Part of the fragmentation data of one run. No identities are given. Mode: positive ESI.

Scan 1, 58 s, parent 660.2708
# 70-100%
246.1340
# 10-30%
97.0276	200.1287	218.1399	228.1225	247.1358
# 0-10%
115.0367	132.0992	133.0496	164.1040	182.1199	210.1120	219.1379	229.0760	264.1451	265.1467	288.1585	378.1763	396.1864	510.2193	642.2581	643.2504

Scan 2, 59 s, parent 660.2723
# 70-100%
246.1337
# 10-30%
200.1282	228.1234	378.1782
# 0-10%
97.0275	98.0301	115.0387	133.0497	176.0420	182.1140	210.1096	211.0573	218.1403	229.0708	229.1292	247.1345	248.1419	264.1445	332.1738	510.2082	596.2472	644.2798

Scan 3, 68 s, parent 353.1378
# 70-100%
188.0697	353.1354
# 30-70%
120.0815
# 10-30%
110.0710	125.1104	136.0749	166.0850	221.0892
# 0-10%
126.0592	127.0852	135.0684	141.1029	189.0733	189.1136	191.0754	195.1161	197.1105	233.9224	249.1133	249.1373	294.0383	323.1235

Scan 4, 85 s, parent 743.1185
# 70-100%
622.0286
# 30-70%
122.0964
# 10-30%
105.0687	623.0291
# 0-10%
106.0697	189.0914	205.0925	246.9627	353.9494	384.1439	477.9931	486.4853	486.5457	488.5443	498.9828	511.5602	511.8824	517.2112	540.0202	573.2780	621.9695	664.0299

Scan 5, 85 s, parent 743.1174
# 70-100%
622.0259
# 10-30%
105.0684	122.0958	623.0300
# 0-10%
77.0389	112.0526	123.1019	166.0864	171.0786	203.0542	212.9159	331.1504	332.2698	392.0555	414.1982	429.1316	487.6547	540.0071	545.0799	621.9502	622.8906	638.1893

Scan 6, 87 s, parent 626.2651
# 70-100%
623.0314
# 30-70%
624.0336
# 10-30%
541.0090
# 0-10%
269.9373	331.9537	352.9598	393.9708	394.9732	413.9774	415.9878	416.9729	455.9716	457.9856	475.9929	476.9962	477.9912	478.9873	540.0070	542.0161	559.0206	560.0289	622.0308

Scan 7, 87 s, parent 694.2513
# 70-100%
280.1180
# 10-30%
234.1165	252.1257	262.1125	281.1219	388.1190	412.1610	415.0946	415.1526
# 0-10%
97.0303	103.0509	137.0773	265.1219	299.1328	353.1489	380.1854	395.3924	403.1022	411.6832	553.5903	605.2920	643.1754

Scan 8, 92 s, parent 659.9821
# 70-100%
246.1309
# 10-30%
108.0456	115.0400	149.0573	189.0842	228.1221	280.1091	288.1259	335.1140	385.1351	386.1416	390.3017	414.0793	423.1513	441.2507	443.0846	464.2054	474.1930	532.5260	620.7658	658.2880	659.9786

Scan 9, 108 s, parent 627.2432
# 70-100%
624.0339
# 10-30%
155.0803	560.0211	623.0256	625.0458
# 0-10%
183.9535	248.9156	272.1613	289.9384	290.9236	293.9323	353.9667	416.9760	417.9721	457.2569	476.0112	484.2419	524.0348	527.2682	540.0082	573.8441	622.0389

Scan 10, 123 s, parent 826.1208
# 70-100%
622.0302
# 30-70%
188.0704
# 10-30%
205.0981	623.0314
# 0-10%
142.0642	146.0587	162.0452	168.0610	189.0743	206.0978	280.1160	393.9631	412.1644	475.9302	496.0179	540.0081	541.0143	557.4353	622.9403	624.0184	644.0048	670.2339

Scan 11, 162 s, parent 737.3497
# 70-100%
534.2209
# 30-70%
133.0594	244.0963	478.2281	616.2903	619.2937	647.3051
# 10-30%
86.0949	145.0591	167.0856	183.1507	207.1161	212.0983	245.0743	262.1056	263.1355	389.1287	406.1538	419.1925	548.2831	688.3441	718.5577

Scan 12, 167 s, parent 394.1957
# 70-100%
201.1229
# 30-70%
120.0820
# 10-30%
86.0955	100.0790	134.0973	139.9502	146.0255	148.0785	159.0323	173.0940	178.0874	184.0991	189.0900	199.1808	203.1173	205.1079	209.1170	211.0544	303.1877	345.1533	350.2188	351.2074

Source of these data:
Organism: Clostridium cadaveris
MS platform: maXis
Run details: time: 72 h anaerobic incubation; method: polar C18 reverse phase, positive ESI, maXis Q-ToF; medium: fecal culture medium with bile salts; strain: Clostridium cadaveris CC88A; extract: methanol; material: bacterial culture
Study: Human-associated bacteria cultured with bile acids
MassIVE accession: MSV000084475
